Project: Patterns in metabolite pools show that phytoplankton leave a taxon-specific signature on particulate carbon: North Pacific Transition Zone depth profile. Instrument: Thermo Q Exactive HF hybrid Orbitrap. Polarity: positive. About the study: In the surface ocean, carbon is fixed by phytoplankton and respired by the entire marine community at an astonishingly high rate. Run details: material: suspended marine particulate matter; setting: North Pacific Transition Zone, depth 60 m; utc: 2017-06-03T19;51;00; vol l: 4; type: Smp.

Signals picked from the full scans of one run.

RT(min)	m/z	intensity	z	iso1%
10.86	116.144	4.5e5	-	-
10.86	870.080	3.7e5	-	-
10.86	658.067	3.2e5	1	21
10.86	366.549	3.2e5	-	-
10.86	389.056	3.0e5	-	-
10.86	723.052	2.9e5	-	-
10.88	104.107	4.7e7	1	5
10.88	116.118	2.3e6	1	6
10.88	156.113	2.0e6	-	-
10.88	101.108	1.0e6	-	-
10.88	87.092	9.0e5	-	-
10.88	130.098	8.3e5	-	-
10.88	111.092	6.5e5	-	-
10.88	155.029	5.5e5	1	9
10.88	99.092	5.2e5	-	-
10.88	128.118	4.7e5	-	-
10.88	144.113	4.0e5	-	-
10.88	115.123	3.9e5	-	-
10.88	503.051	3.6e5	-	-
10.90	71.061	1.0e6	-	-
10.90	73.077	8.7e5	-	-
10.90	85.077	5.6e5	-	-
10.90	103.087	4.5e5	-	-
10.90	88.087	4.4e5	-	-
10.90	137.063	3.2e5	-	-
10.91	94.046	6.6e6	-	-
10.91	194.010	6.4e6	1	11
10.91	152.983	1.4e6	1	11
10.91	198.010	1.3e6	1	6
10.91	114.559	1.3e6	-	-
10.91	60.064	1.2e6	-	-
10.91	198.004	1.2e6	1	4
10.91	205.986	1.0e6	1	13
10.91	95.044	9.3e5	-	-
10.91	94.546	7.6e5	-	-
10.91	289.929	6.8e5	1	23
10.91	183.983	6.3e5	1	13
10.91	166.957	5.5e5	1	11
10.91	219.960	5.4e5	-	-
10.91	181.986	5.3e5	-	-
10.91	164.960	4.8e5	1	13
10.91	156.984	4.6e5	-	-
10.91	86.072	4.5e5	-	-
10.91	287.932	4.4e5	1	24
10.91	209.981	4.2e5	1	13
10.91	60.058	4.1e5	-	-
10.91	94.547	3.9e5	-	-
10.91	170.010	3.8e5	1	14
10.91	217.963	3.6e5	1	13
10.91	98.072	3.3e5	-	-
10.91	221.957	3.1e5	1	10
10.93	170.994	4.4e5	1	12
10.97	179.074	7.9e5	1	9
11.00	719.058	3.5e6	-	-
11.00	609.057	4.1e5	-	-
11.02	179.040	1.7e6	-	-
11.02	497.060	7.3e5	-	-
11.04	177.043	1.8e6	-	-
11.04	181.038	6.0e5	-	-
11.05	501.054	7.2e5	-	-
11.12	132.077	6.6e6	1	5
11.12	93.074	5.3e5	-	-
11.12	90.055	3.5e5	-	-
11.13	87.092	1.0e6	-	-
11.13	156.077	5.8e5	-	-
11.13	101.071	5.0e5	-	-
11.13	186.028	3.9e5	-	-
11.13	193.053	3.0e5	-	-
11.15	182.033	9.6e6	1	9
11.15	126.022	3.0e6	1	2
11.15	141.006	1.4e6	1	4
11.15	157.074	8.5e5	1	6
11.15	198.997	4.1e5	1	22
11.15	110.072	3.7e5	-	-
11.15	159.017	3.6e5	1	13
11.15	159.076	3.2e5	-	-
11.16	258.110	4.3e6	1	8
11.16	148.043	9.8e5	1	7
11.16	230.044	6.1e5	1	12
11.16	240.023	5.8e5	1	19
11.18	62.061	1.4e7	1	0
11.18	63.064	4.0e5	-	-
11.19	218.139	4.1e6	1	11
11.27	190.107	3.9e5	1	8
11.28	312.040	5.7e5	-	-
11.28	102.128	3.2e5	-	-
11.28	206.102	3.0e5	-	-
11.31	99.056	3.2e5	-	-
11.34	303.119	9.2e5	1	15
11.34	97.992	4.4e5	-	-
11.36	209.048	7.2e5	1	10
11.40	101.071	3.7e5	-	-
11.42	130.050	3.5e6	1	5
11.43	147.076	5.4e6	1	5
11.43	84.081	6.4e5	-	-
11.43	84.045	6.3e5	1	5
11.43	132.102	5.1e5	1	7
11.43	84.064	3.5e5	-	-
11.46	90.092	6.6e5	-	-
11.54	111.056	3.3e5	-	-
11.54	133.061	3.1e5	-	-
11.62	259.030	6.0e5	-	-
11.62	333.129	5.5e5	1	11
11.63	212.095	2.1e7	1	7
11.63	171.113	1.8e6	-	-
11.63	372.190	1.7e6	-	-
11.63	126.066	4.9e5	-	-
11.63	179.074	3.9e5	1	9
11.63	377.133	3.3e5	1	19
11.65	87.092	2.5e6	-	-
11.65	101.071	1.1e6	-	-
11.65	194.010	9.6e5	-	-
11.65	196.007	7.1e5	-	-
11.65	111.092	6.3e5	-	-
11.65	126.103	5.3e5	-	-
11.65	99.056	4.1e5	-	-
11.65	119.090	4.0e5	-	-
11.65	129.102	3.7e5	-	-
11.65	97.076	3.6e5	-	-
11.65	76.076	3.0e5	-	-
11.65	111.056	2.9e5	-	-
11.66	88.076	3.8e5	-	-
11.77	95.061	3.2e6	1	5
11.77	90.055	1.2e6	1	4
11.80	102.128	1.8e6	1	7
11.81	104.071	1.9e6	1	4
11.81	106.050	4.0e5	-	-
11.83	84.064	3.6e5	-	-
11.83	86.061	2.9e5	-	-
11.92	64.016	3.1e5	-	-
11.96	118.061	1.3e6	-	-
12.01	180.062	4.3e5	1	9
12.02	61.040	1.2e6	-	-
12.02	76.040	8.1e5	-	-
12.05	88.113	3.9e5	-	-
12.15	111.056	3.0e5	-	-
12.16	175.071	3.2e5	1	8
12.22	353.055	9.5e5	1	12
12.22	348.070	3.3e5	1	12
12.24	64.016	3.0e5	-	-
12.27	201.039	3.2e5	-	-
12.30	126.066	4.1e5	-	-
12.30	338.342	3.8e5	-	-
12.31	82.014	6.0e5	-	-
12.33	88.113	2.9e6	1	5
12.40	88.076	3.7e5	-	-
12.43	148.060	5.6e6	1	6
12.43	130.050	1.2e6	1	5
12.43	252.083	4.2e5	1	13
12.46	84.045	6.9e5	-	-
12.48	372.190	4.2e5	-	-
12.49	418.160	3.8e5	1	13
12.51	184.073	1.4e6	1	5
12.57	179.054	3.8e5	-	-
12.60	175.083	3.5e5	-	-
12.62	126.066	3.8e5	-	-
12.69	64.016	3.4e5	-	-
12.74	134.045	2.9e5	-	-
12.75	165.067	3.2e6	-	-
12.75	239.021	5.5e5	-	-
12.83	167.068	3.1e5	-	-
12.89	88.076	3.4e5	-	-
12.90	192.062	5.4e5	-	-
13.04	166.064	4.6e6	-	-
13.21	227.081	3.7e5	1	14
13.27	88.076	3.5e5	-	-
13.45	164.067	3.1e7	-	-
13.45	180.044	6.0e5	-	-
13.45	84.064	3.8e5	-	-
13.46	166.071	3.3e5	-	-
13.51	312.040	4.2e5	-	-
13.52	313.000	9.1e5	1	31
13.54	143.048	7.0e5	-	-
13.55	225.021	6.3e5	-	-
13.75	126.066	3.1e5	1	9
13.81	82.014	6.6e5	-	-
13.84	61.040	1.0e6	-	-
13.84	95.044	5.0e5	-	-
13.84	99.056	3.1e5	-	-
13.84	126.066	3.1e5	-	-
13.90	114.092	4.9e5	-	-
13.90	104.071	3.7e5	-	-
13.92	166.046	1.3e6	-	-
13.93	199.041	1.1e6	-	-
13.96	61.040	9.0e5	-	-
13.99	88.076	3.4e5	-	-
14.05	142.052	5.8e5	-	-
14.10	61.040	9.7e5	-	-
14.16	200.042	2.9e5	-	-
14.22	126.066	3.6e5	-	-
14.23	141.051	4.5e6	-	-
14.23	104.071	3.5e5	-	-
14.23	100.025	2.9e5	-	-
14.25	139.018	2.3e6	-	-
14.31	197.008	4.9e5	-	-
14.31	269.010	4.1e5	-	-
14.37	123.040	3.5e7	1	4
14.37	118.086	1.6e7	1	5
14.37	62.061	1.3e7	1	3
14.37	87.092	5.1e6	-	-
